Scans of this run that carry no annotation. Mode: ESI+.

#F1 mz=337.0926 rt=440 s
strong (>30%): 131.0004 244.8367 261.8286 283.1573
medium (5-30%): 77.0275 87.9117 113.1351 131.0455 244.8839 261.8823 277.1351 278.7708 298.2884 300.8911 323.0997

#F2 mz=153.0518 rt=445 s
strong (>30%): 70.9828 84.9581 122.9651
medium (5-30%): 84.9364 84.9828 113.9322
weak (<5%): 134.8936

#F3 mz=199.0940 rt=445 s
strong (>30%): 84.9597 102.0903 115.9802
medium (5-30%): 62.0607 84.0778 85.0637 139.1566 142.9884 157.0810
weak (<5%): 84.9879 102.1329 116.0249

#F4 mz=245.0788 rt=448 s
strong (>30%): 112.0745 113.0769 140.9103 157.9651 179.0766
medium (5-30%): 73.0549 74.0213 113.1129 179.1049 196.0694 229.0845
weak (<5%): 112.1304 112.1455 140.9625 158.0169

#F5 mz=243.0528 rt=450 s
strong (>30%): 60.0565 72.9365 83.0486 84.9574 123.1154 156.0122 160.8984
medium (5-30%): 60.0884 84.9764 117.1029 123.1616 124.0435 180.8231 203.2542 203.9427
weak (<5%): 72.9743

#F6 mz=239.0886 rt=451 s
strong (>30%): 111.0781 135.0506 196.0983 212.1101 222.0529 239.0875
medium (5-30%): 150.9097 154.9489 167.8900 180.1013 194.8781
weak (<5%): 148.8998

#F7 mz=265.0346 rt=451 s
strong (>30%): 127.0494 135.9705 150.0521 198.0234 201.0600 229.0550
medium (5-30%): 144.0748 150.8591 205.0463
weak (<5%): 198.0620

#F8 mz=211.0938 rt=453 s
strong (>30%): 67.0418 72.9364 83.0854 84.9583 93.0243 101.9390 152.9505 194.9711
medium (5-30%): 69.8901 83.1063 93.0421 101.9581 103.9082 138.9665 152.9755 152.9934
weak (<5%): 69.9012 101.9929 153.9808

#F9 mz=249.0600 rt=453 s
strong (>30%): 84.9572 118.9946 148.8560 171.0172 182.9345 198.9277 200.9218 206.9778
medium (5-30%): 119.0383 205.8535 222.0939
weak (<5%): 171.0524

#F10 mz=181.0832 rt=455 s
strong (>30%): 97.9687
medium (5-30%): 95.9737 98.9708 100.9318 122.9479
weak (<5%): 93.9742 94.9651 98.0108 101.9490 120.9753 121.9532 140.9585

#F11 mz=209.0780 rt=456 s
strong (>30%): 68.9656 93.9718 97.9381 97.9659 127.9542 149.9066 164.1044
medium (5-30%): 69.0023 94.0112 152.9765 164.1374 192.1003

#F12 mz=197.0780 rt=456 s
strong (>30%): 72.9357 84.9577 126.9685 138.9635
medium (5-30%): 67.9054 117.0314 119.0590 127.0006 139.0117 139.1563
weak (<5%): 127.0253 139.0246

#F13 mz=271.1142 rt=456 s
strong (>30%): 94.9738 138.0644 182.8806 218.8473
medium (5-30%): 123.1125 138.1067 182.9063 218.8697 253.1006 254.8831
weak (<5%): 95.0167 144.1156

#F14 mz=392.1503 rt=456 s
strong (>30%): 146.0599 270.8551 292.7708 293.9044 357.8058
medium (5-30%): 99.9970 146.0934 146.9436 230.7776 274.0931 293.9518
weak (<5%): 270.9114 292.8463 355.8678 372.0349

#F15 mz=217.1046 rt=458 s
strong (>30%): 93.9726 129.0380 147.0192 158.9016 180.9190 217.1064
medium (5-30%): 93.0691 94.0213 127.8600 155.8134 201.2379
weak (<5%): 180.9588

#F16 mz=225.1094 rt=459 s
strong (>30%): 90.9750 93.0419 122.0060 124.9560 153.9106 180.0730
medium (5-30%): 79.0322 91.0296 107.8691 125.0063 180.1087 180.1314
weak (<5%): 91.0132

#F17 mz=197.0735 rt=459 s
strong (>30%): 87.9608 113.9598 124.9894 150.9642 152.9027 156.0774
medium (5-30%): 113.9952 125.0102 156.1019

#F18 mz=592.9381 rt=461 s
strong (>30%): 97.0273 136.0614 312.0435 406.8429 534.2418 547.8014 560.9083 561.9119
medium (5-30%): 136.0942 169.2131 282.1183 409.8480 426.1960 445.8091 446.8793 506.5127 536.7985 552.5172 561.3685 561.6161 566.1519
weak (<5%): 475.1132

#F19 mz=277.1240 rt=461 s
strong (>30%): 80.9466 82.0534 84.9574 86.9551 96.9710 98.9708 107.0505 135.0418 189.9912 192.8449 200.9208 210.9898 233.0657 241.0110
medium (5-30%): 80.9741 101.8736 135.0694 192.8820 213.8478 259.1093 260.1244 261.9555

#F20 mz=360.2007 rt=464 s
strong (>30%): 73.0268 102.0904 165.1605 166.1055 201.1015 202.1017 260.1140 310.3669 324.7911 342.9465
medium (5-30%): 68.0550 75.0358 77.9784 165.1860 174.1382 193.9153 205.8294 224.8457 235.2996 258.8055 271.1284 287.9611

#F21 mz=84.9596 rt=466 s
strong (>30%): 83.9389
medium (5-30%): 83.9723 84.9583
weak (<5%): 83.9851

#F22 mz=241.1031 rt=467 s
strong (>30%): 71.0136 71.0597 84.9585 98.9500 156.8895 196.9156
medium (5-30%): 71.0391 107.0828 133.0435 153.0205 156.8644 171.1620
weak (<5%): 71.0950 160.0488 166.0872 197.0099

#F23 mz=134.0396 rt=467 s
strong (>30%): 60.9857 121.0875
medium (5-30%): 65.9391 75.0008 121.1321
weak (<5%): 121.1443

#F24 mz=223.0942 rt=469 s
strong (>30%): 72.9354 93.9738 96.9374 96.9597 100.0765 101.9496 133.9097 138.9610 151.9190 152.9212
medium (5-30%): 71.0841 72.0806 72.0987 91.9581 92.9675 97.9447 100.1043 100.1184 136.0730 137.9595 145.9100
weak (<5%): 93.9993

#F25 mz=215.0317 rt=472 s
strong (>30%): 84.9592 101.0583 109.0628 111.0427 133.9297 139.0030 173.0766
medium (5-30%): 61.9253 61.9360 82.9774 101.0890 109.0893 138.1435 158.8583 173.1130 199.0538
weak (<5%): 109.1171 111.1044

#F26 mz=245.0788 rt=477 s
strong (>30%): 69.9865 80.9478 82.9435 84.0432 84.9586 88.0748 110.0184 121.0488 137.9635 156.0634 188.9038 230.1744
medium (5-30%): 69.0977 124.9752 128.8732 168.2001 170.8613 188.9350 219.0953 227.2038 230.2783
weak (<5%): 88.1047

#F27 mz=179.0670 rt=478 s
strong (>30%): 82.9516 105.0677 120.9533
medium (5-30%): 95.9717 96.9718 107.0341 138.0773 138.9625 139.0234 140.9641 141.0007

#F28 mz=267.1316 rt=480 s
strong (>30%): 110.9736 136.0589 136.9291 139.0943 267.1310
medium (5-30%): 115.1285 120.0782 136.0843 136.1018 160.0387 187.0654 227.8159
weak (<5%): 136.9793 181.1788

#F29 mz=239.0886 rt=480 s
strong (>30%): 84.9585 109.9437 125.0259 126.0257 126.0397 155.0454
medium (5-30%): 84.9782 125.0568 138.0887 194.9170 198.0375 198.9217 200.8791 206.8634 221.0561
weak (<5%): 84.9956 85.0116 125.0880 126.0873 126.1056 140.0598 155.0835

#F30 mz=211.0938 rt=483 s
strong (>30%): 83.9566 92.9655 100.0744 108.9579 110.0730 138.9615
medium (5-30%): 70.9582 89.0588 90.9709 110.0591 112.1539 122.9713
weak (<5%): 93.0109 110.1046 139.0130

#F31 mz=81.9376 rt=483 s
strong (>30%): 72.9353 81.9377

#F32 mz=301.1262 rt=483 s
strong (>30%): 62.0586 84.0415 102.0910 133.9280 210.8268 218.8444 243.8796 255.0526
medium (5-30%): 84.0808 103.9522 185.1718 203.0990 232.8662 236.0273 236.0591 266.1477 276.8405
weak (<5%): 133.9960 203.1422 255.1075 266.1794

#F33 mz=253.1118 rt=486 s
strong (>30%): 93.9759 170.0251 170.9280 180.8665
medium (5-30%): 94.0006 94.0162 123.0612 165.8210 170.9596 208.1248
weak (<5%): 204.9312 234.9367

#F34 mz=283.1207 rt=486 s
strong (>30%): 70.0648 84.9617 120.0792 141.0126 163.8405 195.0774 200.8384
medium (5-30%): 77.9291 120.1265 125.0976 190.9732 225.0695
weak (<5%): 84.9956 264.8359

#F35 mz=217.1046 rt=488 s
strong (>30%): 84.9586 138.9067 217.1031
medium (5-30%): 72.9370 74.9724 93.9753 107.0586 110.0573 111.0420 118.9189 136.9283 137.9634 165.8355 171.0340
weak (<5%): 72.9612 84.9988 109.0754 138.9467 141.0666 155.0237 156.0731 181.0695

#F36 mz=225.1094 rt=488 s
strong (>30%): 93.0710 118.9376 128.1054 167.9724
medium (5-30%): 68.9963 93.0972 93.1156 107.1084 151.0089 152.9767 156.9631 167.9976 188.8543 205.0956
weak (<5%): 107.0433 128.1453 128.1691 168.0424

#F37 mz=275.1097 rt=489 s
strong (>30%): 71.0663 74.9307 84.9583 136.9331 155.0044 162.8313 196.1111 206.8942 233.0692 240.8891 258.1543 259.1140
medium (5-30%): 71.0898 135.8538 140.9130 173.0787 175.1744 206.9482 217.8612 225.8949 226.8646 258.1860

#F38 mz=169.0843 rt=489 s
strong (>30%): 60.9004 60.9852 64.9770 79.0522 92.9638 94.9642 98.9364 104.9581 126.9460 138.9630
medium (5-30%): 79.0886 84.0265 84.9603 92.9941 95.1311 95.8689 96.9353 121.0013 122.1136 152.1156
weak (<5%): 146.8472

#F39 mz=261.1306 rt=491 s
strong (>30%): 261.1316
medium (5-30%): 84.0426 84.9595 86.0948 109.9788 126.0870 148.0620 168.0983 215.8667
weak (<5%): 84.9884 85.0084 88.9900 130.1065 132.1014 148.1019 168.1548 174.1491 219.2681 259.1888

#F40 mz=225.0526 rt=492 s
strong (>30%): 82.9794 88.9508 93.0580 98.9586 100.9249 108.0813 112.9885 138.0890 156.8870 157.0879 190.8580
medium (5-30%): 82.9993 83.0186 84.0818 93.1060 108.1114 135.8998 138.1116 161.0322 190.8897
weak (<5%): 84.1092 108.1403

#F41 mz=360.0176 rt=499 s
strong (>30%): 61.0098 102.0895 197.9836 360.0202
medium (5-30%): 75.0270 86.0970 102.1160 112.0734 116.0147 153.1951 183.9944 199.9833 210.8484 211.8477 221.0256 226.0888 244.2835 257.2990 357.1949
weak (<5%): 61.0312 92.8779 227.0955

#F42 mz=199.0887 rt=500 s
strong (>30%): 62.0595 68.9827 80.9476 83.9749 84.9597 85.0639 87.9597 102.0896 137.0957 156.0776
medium (5-30%): 80.9660 115.9764 122.0483 126.0878 137.1464 150.9640 151.9668 157.0816
weak (<5%): 69.0194 85.0068 85.1047 88.0013

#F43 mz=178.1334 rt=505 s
strong (>30%): 178.1320
medium (5-30%): 67.0424 88.9805 95.9487 95.9746 109.9684 114.0341 123.9744 126.1126 133.9104 135.0627 135.1023 138.1148 138.9622 140.9589 164.1068
weak (<5%): 84.0808 120.9515 124.0203 137.1038 138.9855 149.9536

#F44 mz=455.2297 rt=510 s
strong (>30%): 127.0464 294.8339 455.2358
medium (5-30%): 127.0980 213.1204 222.1456 237.0938 333.1979 340.3232 379.7588 409.7763 419.8633
weak (<5%): 222.2041 262.0396 314.8258 357.8624 379.8191 379.8597 393.9514 408.1896 409.8512 411.4811

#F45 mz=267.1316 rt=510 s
strong (>30%): 83.0222 86.0943 88.0738 97.9680 98.9745 112.0845 145.0166 168.0846 221.9726
medium (5-30%): 131.0682 140.9932 145.0681 191.8593 209.1182 212.1162 222.9169 239.1470 250.9098 267.1334
weak (<5%): 99.0291 212.9419 250.9475

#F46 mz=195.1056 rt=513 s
strong (>30%): 84.9585 96.0449 118.9175
medium (5-30%): 81.9018 135.9159 139.8834
weak (<5%): 85.0117 118.9614 118.9740 175.0374

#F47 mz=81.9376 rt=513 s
strong (>30%): 61.9277 81.9369
weak (<5%): 61.9481

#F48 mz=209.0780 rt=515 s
strong (>30%): 81.9481 138.9619 188.9029 192.0798
medium (5-30%): 70.0660 104.9839 118.9777 130.0787
weak (<5%): 81.9916 139.0164

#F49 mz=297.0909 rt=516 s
strong (>30%): 80.9459 148.8565 154.0034 241.8338 254.1137 297.0882
medium (5-30%): 91.8724 154.0251 165.0476 191.8929 192.1531 194.0388 212.1254 241.8610
weak (<5%): 148.9284

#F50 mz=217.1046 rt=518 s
strong (>30%): 72.0786 80.9482 83.0487 85.9425 112.0477 131.0289 158.9131 198.9318 217.1017
medium (5-30%): 68.9952 84.9570 111.8659 115.0064 118.9172
weak (<5%): 69.0108 70.0609 74.9243 83.0745 112.0985 131.0744 158.9514 158.9679

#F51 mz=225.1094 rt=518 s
strong (>30%): 69.0703 98.9434 112.0754 122.9665 156.8889 225.1083
medium (5-30%): 86.9512 137.0845 172.0893 184.8833 222.7822
weak (<5%): 66.0945 91.0960 98.9874 123.0149 156.9301 156.9661

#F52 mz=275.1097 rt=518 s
strong (>30%): 275.1090
medium (5-30%): 84.9582 100.9923 174.0222 189.0414 217.1056 233.0668 241.8373 258.1223 259.1144
weak (<5%): 84.9764 101.0385 152.9425 189.0813 229.1031 231.0660

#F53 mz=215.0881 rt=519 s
strong (>30%): 80.9479 81.0718 119.0823 124.9165 140.9230 155.0705 198.9303 199.0481
medium (5-30%): 173.1725 174.2227 199.0130
weak (<5%): 80.9882 155.1354

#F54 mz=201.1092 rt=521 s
strong (>30%): 62.0587 84.9580 115.9766
medium (5-30%): 87.1001 88.9777 102.0910 115.9628 116.9951 120.0791 156.8629 182.9280
weak (<5%): 118.9826 128.9145 155.1096 155.9954

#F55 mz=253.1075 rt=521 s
strong (>30%): 86.0945 89.0602 123.0521 140.9103 156.9008
medium (5-30%): 103.0369 113.9587 170.9243 190.9957 206.2232
weak (<5%): 89.1071 156.9565 202.9050

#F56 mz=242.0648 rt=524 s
strong (>30%): 85.0269 102.0905 108.9958 138.1115 180.8991 242.0641
medium (5-30%): 74.9310 98.9729 123.1157 173.1045 174.1498 200.1336 224.9195
weak (<5%): 84.0776 85.0790 109.0394 123.1591 131.9820 180.9579

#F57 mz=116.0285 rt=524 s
strong (>30%): 60.9860 68.0083 72.9867 73.0279 86.0160 88.0118
medium (5-30%): 68.0327 72.9357 72.9441 73.0031 73.0657 112.9189
weak (<5%): 68.0565 86.0571

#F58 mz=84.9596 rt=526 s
strong (>30%): 70.0642

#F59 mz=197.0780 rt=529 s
strong (>30%): 76.9283 102.9457 112.9536 113.9629 116.9771 120.9536 139.0168
medium (5-30%): 73.0478 102.9619 139.0486 153.0387
weak (<5%): 102.9827 139.0716 139.0856

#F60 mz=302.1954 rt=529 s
strong (>30%): 81.0699 92.9637 102.0908 123.1147 129.1016 130.0854 154.9993 205.9844 302.1935
medium (5-30%): 81.0993 100.9489 112.1097 131.9298 220.8592 238.8459
weak (<5%): 102.1194 102.1371 123.1616 128.8512 130.1499 130.8513 155.0706

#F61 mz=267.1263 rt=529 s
strong (>30%): 93.9746 97.0633 97.9666 101.1071 110.9881 120.9379 122.9881 156.8875 194.9639 206.9184 210.9901 237.1057 250.1350 267.1230
medium (5-30%): 84.9597 136.1799 195.0076 195.0258 196.8347 220.8785 251.2070
weak (<5%): 97.9903

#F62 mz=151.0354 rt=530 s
strong (>30%): 68.9809 104.9588
medium (5-30%): 68.9301 105.0529 110.0096 146.1397
weak (<5%): 69.0192 104.9835

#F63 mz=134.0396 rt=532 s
strong (>30%): 60.9855 64.9267 77.0377 92.8996 93.0128 116.9318 118.9190 119.0317
medium (5-30%): 77.9416 78.9968 92.9382 92.9587
weak (<5%): 77.0638 91.9181 119.0764

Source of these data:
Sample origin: Homo sapiens
MS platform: 6540 Q-TOF LC/MS
Sample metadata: time: 16 h; material: MAIT cells (CD161+ TCR Va7.2+), intracellular extract; treatment: IL-12/IL-18 plus anti-CD3/CD28
Study: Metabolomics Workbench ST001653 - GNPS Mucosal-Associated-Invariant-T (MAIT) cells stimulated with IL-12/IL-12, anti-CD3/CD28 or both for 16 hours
